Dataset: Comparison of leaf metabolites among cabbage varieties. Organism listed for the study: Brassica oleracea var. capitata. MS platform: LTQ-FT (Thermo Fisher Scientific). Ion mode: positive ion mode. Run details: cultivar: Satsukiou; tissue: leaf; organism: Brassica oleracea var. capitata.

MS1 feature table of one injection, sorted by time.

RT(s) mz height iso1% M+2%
8 236.184 5.7e4 - -
16 236.184 4.9e4 - -
24 311.001 7.1e4 - -
25 309.004 8.3e4 - -
31 311.995 1.2e5 - -
34 307.998 6.2e4 - -
42 235.180 3.9e5 - -
42 311.995 2.4e5 18 6
42 311.002 1.3e5 - -
42 540.613 1.2e5 70 -
42 818.917 8.2e4 12 -
42 265.954 7.8e4 - -
42 609.238 6.8e4 - -
42 1102.674 6.2e4 - -
48 609.271 2.0e5 - -
48 609.293 1.8e5 23 86
48 376.039 1.5e5 - -
48 311.001 1.4e5 - -
48 378.036 1.4e5 - -
48 308.004 1.1e5 - -
48 540.613 1.1e5 - -
48 265.954 9.4e4 - -
48 267.951 8.7e4 - -
48 310.002 8.2e4 - -
48 609.238 7.4e4 22 -
48 236.184 6.3e4 - -
48 810.337 5.4e4 89 -
72 308.001 5.5e5 - -
72 235.180 2.5e5 16 -
72 236.184 6.1e4 - -
73 810.416 8.6e5 82 -
73 376.038 1.4e5 - -
73 378.035 1.2e5 12 23
73 810.375 1.1e5 78 -
73 311.001 1.1e5 - -
73 818.414 8.9e4 79 -
73 540.612 7.7e4 74 -
73 267.951 7.3e4 - -
73 265.954 7.2e4 - -
73 609.238 5.4e4 24 -
75 308.000 7.6e5 10 9
75 810.900 9.5e4 24 -
76 235.179 5.9e4 21 -
98 376.038 7.4e4 - -
103 235.180 2.9e5 19 -
103 811.419 2.8e5 11 -
103 311.995 1.6e5 22 10
103 810.373 1.2e5 89 -
103 810.399 1.2e5 95 -
103 307.998 1.1e5 - -
103 309.004 9.8e4 4 86
103 811.921 9.0e4 - -
103 309.995 8.6e4 - -
103 609.268 8.5e4 - -
103 307.994 7.4e4 21 85
103 818.414 7.2e4 73 -
103 540.612 6.4e4 62 -
103 265.953 6.3e4 - -
103 810.437 5.2e4 35 -
103 610.260 4.9e4 19 -
104 376.038 1.1e5 15 86
113 311.002 4.8e4 - -
116 235.180 2.4e5 - -
116 311.995 1.4e5 - -
116 378.035 8.5e4 - -
116 609.268 5.8e4 - -
116 540.612 5.2e4 - -
116 267.951 5.1e4 - -
134 309.997 2.5e5 - -
134 311.995 7.6e4 - -
141 810.416 6.7e5 83 -
141 1101.698 3.3e5 - -
141 235.180 2.6e5 - -
141 609.258 2.2e5 28 5
141 810.374 1.5e5 87 -
141 307.998 1.2e5 13 85
141 810.399 1.2e5 103 -
141 307.994 9.8e4 13 108
141 235.179 7.9e4 8 -
141 311.001 6.2e4 - -
141 818.414 6.0e4 91 -
155 810.417 7.9e5 87 -
155 308.001 7.2e5 14 79
155 235.180 2.9e5 9 -
155 311.995 1.7e5 20 -
155 376.038 1.2e5 15 88
155 810.900 1.0e5 14 -
155 810.876 8.6e4 14 -
155 818.414 7.6e4 97 -
155 540.612 7.4e4 88 -
155 267.951 7.2e4 - -
155 265.954 7.1e4 - -
155 625.277 5.7e4 24 -
155 236.184 5.1e4 - -
155 609.238 5.1e4 15 -
163 235.181 1.9e5 20 -
166 810.900 8.9e4 17 -
166 810.875 7.9e4 - -
166 378.035 7.3e4 - -
166 311.001 6.6e4 - -
166 309.995 6.2e4 - -
166 309.004 5.7e4 7 -
166 1361.263 5.2e4 - -
175 308.000 4.9e5 - -
175 311.995 1.3e5 - -
175 311.001 7.4e4 - -
175 236.184 4.8e4 - -
182 308.001 2.3e5 - -
184 235.180 1.9e5 - -
184 378.035 6.4e4 - -
184 311.001 5.0e4 - -
198 235.180 1.8e5 - -
198 376.038 6.4e4 13 9
208 235.180 1.5e5 - -
211 609.296 6.2e4 - -
211 311.002 5.8e4 - -
216 308.001 4.7e5 13 1
216 811.421 1.9e5 - -
216 810.901 8.4e4 - -
216 311.001 6.9e4 - -
216 810.876 6.4e4 - -
216 265.954 5.0e4 - -
217 235.180 2.3e5 10 -
217 376.038 8.2e4 - -
229 810.417 5.0e5 85 -
229 309.998 4.7e5 15 -
229 376.038 9.7e4 15 97
229 818.415 5.3e4 63 -
229 540.613 5.1e4 - -
229 267.951 5.0e4 - -
229 265.954 4.9e4 - -
243 235.180 1.4e5 - -
251 311.995 5.5e4 - -
251 376.038 5.0e4 - -
272 308.001 1.6e5 19 -
279 311.995 7.7e4 8 -
280 235.180 1.6e5 - -
280 376.038 5.8e4 16 -
282 311.995 6.8e4 21 -
303 609.280 2.4e6 31 7
303 810.416 1.1e6 87 -
303 308.000 9.2e5 1 84
303 1101.699 4.5e5 62 24
303 235.180 3.8e5 20 -
303 609.258 3.3e5 26 5
303 311.995 2.7e5 - -
303 810.373 2.4e5 81 -
303 307.998 2.1e5 - -
303 810.399 1.8e5 104 -
303 540.612 1.6e5 50 -
303 307.994 1.4e5 12 82
303 376.038 1.3e5 - -
303 378.035 1.3e5 13 27
303 311.001 1.2e5 8 -
303 309.004 1.1e5 - -
303 818.414 9.7e4 75 -
303 235.179 9.2e4 21 -
303 267.951 9.1e4 - -
303 1218.561 7.8e4 - -
303 265.954 7.8e4 7 -
303 235.176 6.5e4 14 -
303 625.276 6.0e4 - -
303 1118.723 5.9e4 89 18
303 1360.762 4.8e4 120 33
305 308.001 4.3e5 3 39
308 378.035 1.1e5 - -
308 609.238 5.4e4 14 -
309 311.995 1.9e5 - -
309 265.954 7.5e4 8 -
309 1361.264 6.8e4 - -
309 235.179 4.8e4 - -
344 311.995 5.1e4 16 -
356 311.995 1.2e5 - -
356 378.035 8.7e4 14 46
356 308.003 5.5e4 21 32
357 810.376 1.3e5 84 -
357 307.998 6.5e4 - -
357 1118.725 5.0e4 69 19
359 609.281 2.1e6 30 6
359 810.417 1.0e6 84 -
359 308.001 8.8e5 1 89
359 235.181 4.0e5 2 -
359 1101.701 2.8e5 71 21
359 376.038 1.4e5 - -
359 810.400 1.3e5 72 -
359 309.004 1.3e5 - -
359 540.948 9.0e4 - -
359 818.415 9.0e4 85 -
359 267.951 8.3e4 - -
359 265.954 8.2e4 - -
359 236.184 7.0e4 - -
359 625.277 6.5e4 30 -
359 810.840 5.4e4 - -
359 1360.766 5.4e4 134 -
359 235.183 5.3e4 12 -
359 312.998 4.8e4 - -
368 378.041 7.8e5 - -
372 519.177 1.8e5 - -
373 381.079 1.4e5 20 -
373 384.149 7.9e4 - -
